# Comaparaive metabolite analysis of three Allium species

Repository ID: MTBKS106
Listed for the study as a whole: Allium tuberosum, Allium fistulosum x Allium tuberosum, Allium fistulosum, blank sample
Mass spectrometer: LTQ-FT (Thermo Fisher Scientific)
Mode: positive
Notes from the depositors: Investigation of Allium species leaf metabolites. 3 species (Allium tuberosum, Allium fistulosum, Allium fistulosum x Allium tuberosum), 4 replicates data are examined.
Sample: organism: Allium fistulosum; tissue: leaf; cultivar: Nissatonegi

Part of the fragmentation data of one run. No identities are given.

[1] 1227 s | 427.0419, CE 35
mzs = [253.1832, 278.1527, 292.0674, 307.2239, 381.1711, 382.2066, 382.9541, 394.9734, 408.1436, 409.0161, 410.9506, 412.0509, 415.2516, 417.9395]
intensities = [4, 19, 3, 2, 6, 3, 4, 5, 4, 5, 100, 10, 2, 3]

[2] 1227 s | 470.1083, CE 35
mzs = [340.0585, 380.1350, 381.9781, 452.0168]
intensities = [7, 5, 7, 100]

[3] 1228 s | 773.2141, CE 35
mzs = [287.0809, 329.1522, 353.2675, 431.2229, 449.0765, 601.5793, 610.4997, 611.1264, 627.6483, 727.0280, 754.2958, 755.1004]
intensities = [100, 3, 2, 6, 27, 3, 5, 26, 2, 3, 2, 3]

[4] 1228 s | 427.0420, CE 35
mzs = [253.1420, 260.0923, 278.1954, 279.0688, 308.0618, 311.2946, 366.1549, 381.0557, 383.0211, 395.0960, 409.0271, 409.9642, 410.9787, 411.9896]
intensities = [6, 3, 16, 3, 3, 3, 7, 2, 5, 5, 8, 5, 100, 31]

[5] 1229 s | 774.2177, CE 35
mzs = [287.0694, 288.0998, 299.0047, 329.1345, 361.9519, 449.8638, 612.0532, 628.6484, 692.8123, 724.2054, 735.5322, 751.0201, 756.5428, 762.6702]
intensities = [100, 65, 24, 14, 15, 17, 32, 10, 12, 11, 19, 20, 11, 14]

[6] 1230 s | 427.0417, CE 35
mzs = [278.1470, 366.2909, 382.9496, 395.0450, 396.0892, 397.1819, 398.1814, 398.9490, 409.0915, 410.9068, 411.9606]
intensities = [15, 3, 2, 7, 3, 3, 3, 2, 3, 100, 16]

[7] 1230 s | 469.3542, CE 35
mzs = [353.1289, 363.3929, 377.1237, 379.9342, 388.2475, 408.9038, 411.3499, 412.9977, 425.3252, 439.0437, 450.9219, 453.0675, 454.0636, 454.9442]
intensities = [100, 25, 34, 27, 26, 29, 28, 37, 47, 29, 51, 64, 28, 83]

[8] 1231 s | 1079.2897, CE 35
mzs = [532.2574, 675.4610, 755.0275, 913.1041, 917.3405, 961.9178, 984.5699, 985.9736, 1061.0049]
intensities = [25, 48, 54, 52, 62, 67, 44, 16, 100]

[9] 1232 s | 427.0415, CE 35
mzs = [278.0151, 311.1669, 380.3099, 382.8779, 394.9837, 396.1953, 402.2911, 408.2457, 409.1488, 410.9348, 412.0259]
intensities = [9, 2, 3, 3, 6, 3, 2, 3, 2, 100, 20]

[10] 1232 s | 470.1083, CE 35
mzs = [217.0386, 219.1489, 251.1441, 340.2254, 341.0555, 348.1295, 380.0434, 452.0079]
intensities = [4, 8, 11, 3, 9, 24, 100, 26]

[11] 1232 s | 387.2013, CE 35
mzs = [207.2557, 338.9932, 339.9240, 350.9034, 353.0736, 354.0388, 355.8712, 356.8301, 357.7721, 368.7881, 371.1091, 371.9117]
intensities = [2, 12, 11, 69, 8, 71, 49, 3, 2, 69, 20, 100]

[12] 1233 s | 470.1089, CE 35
mzs = [217.0952, 219.1150, 250.9954, 340.8200, 348.1545, 380.0358, 452.0918]
intensities = [4, 8, 10, 12, 22, 100, 14]

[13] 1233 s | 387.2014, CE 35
mzs = [338.9804, 340.0075, 350.0941, 350.9504, 352.2076, 353.0606, 354.0318, 355.2957, 355.9881, 356.9096, 368.7169, 371.0757, 371.9053, 373.1264]
intensities = [13, 12, 7, 72, 3, 7, 77, 12, 45, 4, 75, 22, 100, 4]

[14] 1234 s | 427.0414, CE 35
mzs = [278.1310, 354.1211, 366.0280, 381.0060, 382.9300, 384.0189, 389.1491, 394.7629, 395.9092, 408.1360, 409.1518, 411.0163, 412.0651, 413.0702]
intensities = [6, 2, 2, 5, 5, 2, 2, 6, 3, 3, 5, 100, 24, 3]

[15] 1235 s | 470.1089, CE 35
mzs = [217.1655, 219.1681, 251.1170, 340.8609, 348.2016, 380.1037, 451.9987]
intensities = [4, 6, 10, 12, 23, 100, 8]

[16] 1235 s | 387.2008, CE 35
mzs = [339.0323, 339.9840, 350.9948, 352.9389, 353.9749, 355.0773, 355.8952, 356.8185, 368.1565, 368.8532, 371.1661, 371.9844]
intensities = [12, 14, 76, 8, 75, 6, 45, 3, 11, 54, 17, 100]

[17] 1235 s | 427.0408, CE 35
mzs = [231.1899, 278.1901, 306.7867, 310.1827, 328.2598, 383.1138, 395.1212, 398.9933, 409.1077, 410.3882, 411.0345, 412.0933]
intensities = [3, 10, 3, 3, 4, 3, 7, 3, 3, 13, 100, 18]

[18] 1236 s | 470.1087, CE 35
mzs = [217.1538, 219.1672, 251.0569, 340.8604, 348.0632, 380.0518, 452.0357]
intensities = [4, 7, 11, 12, 21, 100, 7]

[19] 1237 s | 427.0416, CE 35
mzs = [197.1165, 231.2309, 278.0813, 310.1763, 328.1976, 380.8458, 382.9806, 395.0235, 396.1969, 408.4663, 409.3854, 410.9654, 411.9716]
intensities = [5, 4, 8, 7, 10, 4, 3, 6, 3, 3, 3, 100, 15]

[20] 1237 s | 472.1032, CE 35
mzs = [217.1330, 219.1382, 221.1073, 251.1027, 253.1821, 341.9588, 342.9318, 348.1165, 349.1379, 350.0675, 380.0694, 381.0626, 382.0627, 454.0052]
intensities = [4, 10, 4, 8, 10, 5, 14, 24, 7, 13, 49, 27, 100, 12]

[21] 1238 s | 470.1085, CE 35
mzs = [217.0416, 219.1449, 251.1345, 340.9926, 348.1216, 380.0676, 451.9885]
intensities = [4, 7, 11, 11, 22, 100, 15]

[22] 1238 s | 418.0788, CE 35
mzs = [216.2150, 247.1629, 286.2896, 330.1001, 337.2056, 369.0886, 371.9759, 374.2913, 376.9739, 388.1134, 399.1411, 400.1043, 401.8561, 402.9421]
intensities = [49, 27, 14, 13, 16, 16, 72, 15, 37, 22, 28, 100, 17, 45]

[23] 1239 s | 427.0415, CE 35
mzs = [169.1170, 197.2061, 231.1726, 278.1536, 310.1434, 328.2337, 394.9213, 409.3372, 410.9423, 412.0647]
intensities = [3, 7, 8, 9, 17, 12, 5, 7, 100, 15]

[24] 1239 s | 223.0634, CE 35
mzs = [207.0647, 209.0127]
intensities = [100, 8]

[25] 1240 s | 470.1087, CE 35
mzs = [217.1649, 219.2090, 251.1604, 340.7919, 348.1013, 380.0835, 452.0013]
intensities = [3, 7, 10, 13, 21, 100, 34]

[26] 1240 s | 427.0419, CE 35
mzs = [197.1588, 211.0705, 231.2358, 278.1984, 310.1632, 328.2198, 366.0602, 381.1821, 383.3274, 394.9901, 398.9964, 409.3598, 410.9980, 412.0815]
intensities = [11, 4, 7, 7, 20, 23, 3, 2, 3, 5, 3, 4, 100, 13]

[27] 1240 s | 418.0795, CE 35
mzs = [216.1837, 217.1284, 247.0750, 286.0350, 341.8070, 344.1212, 371.2937, 372.1886, 374.0905, 399.1603, 400.1594, 401.2606, 402.9496, 408.9272]
intensities = [94, 44, 63, 18, 19, 19, 19, 84, 18, 81, 100, 25, 33, 22]

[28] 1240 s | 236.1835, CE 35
mzs = [86.1195, 151.1462, 166.1073, 221.1544]
intensities = [67, 8, 100, 4]

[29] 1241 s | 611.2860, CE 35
mzs = [195.0749, 236.0869, 287.1515, 366.2077, 369.1623, 397.2712, 398.2358, 399.2189, 437.1790, 448.2130, 449.1718, 450.2363, 578.2914, 579.2846]
intensities = [9, 7, 13, 9, 7, 37, 100, 21, 14, 40, 94, 19, 31, 9]

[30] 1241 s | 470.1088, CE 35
mzs = [217.0573, 219.0660, 251.0818, 322.9124, 340.2352, 341.0603, 348.1400, 380.1107, 452.0409]
intensities = [5, 6, 11, 2, 5, 10, 21, 93, 100]
